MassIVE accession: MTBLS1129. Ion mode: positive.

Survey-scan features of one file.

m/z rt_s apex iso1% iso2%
602.783 244 2.4e4 - -
750.458 244 2.1e4 50 -
604.765 244 2.1e4 - -
605.171 244 2.0e4 - -
612.981 244 4.3e4 - -
611.787 244 4.2e4 - -
611.989 244 4.0e4 - -
760.230 244 2.6e4 51 -
613.184 244 2.3e4 - -
749.218 244 2.1e4 52 -
612.778 244 6.0e4 - -
612.578 244 3.7e4 63 -
613.773 244 3.3e4 - -
611.584 244 2.7e4 - -
613.974 244 2.4e4 - -
621.583 245 6.2e4 57 -
620.594 245 5.3e4 - -
621.786 245 4.7e4 - -
621.388 245 4.4e4 - -
620.797 245 4.1e4 - -
622.779 245 2.8e4 - -
771.231 245 2.7e4 58 -
622.379 245 2.5e4 - -
772.467 245 2.4e4 51 -
620.991 245 2.4e4 - -
630.389 245 6.3e4 61 -
629.401 245 5.5e4 - -
630.594 245 4.7e4 - -
630.193 245 4.3e4 - -
629.599 245 4.2e4 - -
629.197 245 3.2e4 - -
631.583 245 3.2e4 - -
620.391 245 2.7e4 - -
631.181 245 2.6e4 - -
782.238 245 2.6e4 62 -
529.157 245 2.6e4 43 -
629.803 245 2.6e4 - -
630.791 245 2.5e4 - -
783.479 245 2.5e4 53 -
528.330 245 2.3e4 53 -
639.194 245 7.0e4 - -
639.395 245 5.2e4 - -
638.407 245 4.3e4 - -
535.664 245 3.0e4 36 -
794.484 245 2.9e4 - -
793.248 245 2.9e4 50 -
639.597 245 2.5e4 - -
638.604 245 2.4e4 - -
535.501 245 2.1e4 116 -
794.232 245 2.0e4 124 -
638.204 246 5.4e4 - -
640.189 246 3.9e4 - -
648.400 246 3.5e4 53 -
638.004 246 3.0e4 - -
649.192 246 2.9e4 - -
639.991 246 2.6e4 - -
648.001 246 6.5e4 - -
647.012 246 5.5e4 - -
648.201 246 5.5e4 - -
647.212 246 4.7e4 - -
648.993 246 4.4e4 - -
647.802 246 4.4e4 - -
543.007 246 3.7e4 - -
804.252 246 3.3e4 51 -
805.494 246 3.1e4 53 -
657.205 246 3.1e4 - -
543.833 246 3.0e4 - -
646.805 246 2.9e4 - -
648.795 246 2.7e4 - -
542.838 246 2.5e4 140 -
543.668 246 2.5e4 - -
647.412 246 2.4e4 - -
542.179 246 2.1e4 64 -
544.661 246 2.1e4 - -
805.240 246 2.0e4 141 -
540.164 246 2.0e4 - -
656.805 246 6.6e4 58 -
655.817 246 5.7e4 - -
657.007 246 5.5e4 - -
656.017 246 5.0e4 - -
656.605 246 4.9e4 - -
550.344 246 4.4e4 61 -
551.170 246 4.1e4 37 -
550.177 246 3.4e4 77 -
815.258 246 3.4e4 52 -
816.498 246 3.0e4 56 -
815.510 246 3.0e4 - -
658.000 246 3.0e4 - -
549.521 246 2.8e4 43 -
656.217 246 2.8e4 - -
655.612 246 2.8e4 - -
549.686 246 2.7e4 - -
657.600 246 2.6e4 - -
665.611 247 7.0e4 - -
557.683 247 6.2e4 - -
664.619 247 5.9e4 - -
665.813 247 5.5e4 - -
664.820 247 5.0e4 - -
557.849 247 4.8e4 - -
665.411 247 4.4e4 - -
558.506 247 4.3e4 - -
666.604 247 3.9e4 - -
666.806 247 3.4e4 - -
827.502 247 3.3e4 53 -
826.265 247 3.3e4 56 -
666.404 247 3.2e4 - -
666.013 247 3.1e4 - -
665.020 247 3.1e4 - -
664.419 247 3.0e4 - -
556.856 247 2.9e4 63 -
558.341 247 2.5e4 157 -
556.688 247 2.3e4 153 -
554.843 247 2.2e4 62 -
827.256 247 2.1e4 129 -
559.337 247 2.1e4 62 -
826.016 247 2.0e4 145 -
565.015 247 6.6e4 - -
674.415 247 6.4e4 56 -
674.616 247 5.7e4 - -
673.427 247 5.5e4 - -
565.850 247 5.0e4 - -
673.628 247 4.8e4 - -
674.217 247 4.4e4 - -
565.678 247 4.2e4 107 -
564.193 247 3.7e4 73 -
837.269 247 3.5e4 51 -
675.607 247 3.3e4 - -
565.355 247 3.1e4 - -
837.523 247 3.0e4 - -
566.670 247 2.8e4 37 -
564.028 247 2.8e4 100 -
675.211 247 2.8e4 - -
562.179 247 2.7e4 - -
674.819 247 2.7e4 - -
673.826 247 2.7e4 - -
673.226 247 2.5e4 - -
561.529 247 2.2e4 52 -
838.261 247 2.0e4 141 -
573.186 247 6.5e4 - -
572.354 247 6.4e4 69 -
683.221 247 6.2e4 - -
571.531 247 5.5e4 - -
682.229 247 4.7e4 - -
683.423 247 4.7e4 - -
682.430 247 4.3e4 - -
564.850 247 4.0e4 142 -
684.214 247 3.6e4 - -
848.281 247 3.0e4 63 -
849.771 247 2.9e4 - -
683.621 247 2.8e4 - -
838.509 247 2.8e4 69 -
573.519 247 2.6e4 - -
566.183 247 2.4e4 - -
568.688 247 2.4e4 - -
576.185 247 2.3e4 110 -
684.014 247 2.3e4 - -
682.631 247 2.2e4 - -
571.364 247 2.0e4 94 -
579.692 248 8.1e4 - -
580.520 248 5.7e4 - -
692.029 248 5.4e4 - -
691.238 248 4.5e4 - -
691.037 248 4.4e4 - -
580.354 248 4.1e4 124 -
571.698 248 4.1e4 - -
580.035 248 4.1e4 - -
683.019 248 4.0e4 - -
859.282 248 3.3e4 64 -
849.514 248 3.3e4 53 -
860.533 248 3.1e4 56 -
859.536 248 3.0e4 - -
692.427 248 2.9e4 63 -
684.418 248 2.8e4 - -
691.437 248 2.7e4 - -
578.698 248 2.7e4 159 -
574.009 248 2.6e4 - -
579.200 248 2.6e4 - -
569.518 248 2.4e4 - -
860.271 248 2.1e4 159 -
587.859 248 5.5e4 67 -
692.228 248 4.6e4 - -
701.034 248 4.6e4 62 -
579.524 248 4.4e4 130 -
587.365 248 3.9e4 124 -
871.531 248 3.6e4 - -
700.043 248 3.6e4 - -
691.827 248 3.3e4 70 -
584.193 248 3.2e4 - -
693.022 248 3.2e4 - -
701.233 248 2.8e4 50 -
693.219 248 2.8e4 - -
580.854 248 2.7e4 - -
581.515 248 2.4e4 - -
700.244 248 2.3e4 - -
581.347 248 2.2e4 68 -
690.835 248 2.1e4 - -
871.280 248 2.0e4 146 -
587.035 248 7.5e4 - -
595.199 248 6.1e4 - -
700.831 248 5.1e4 - -
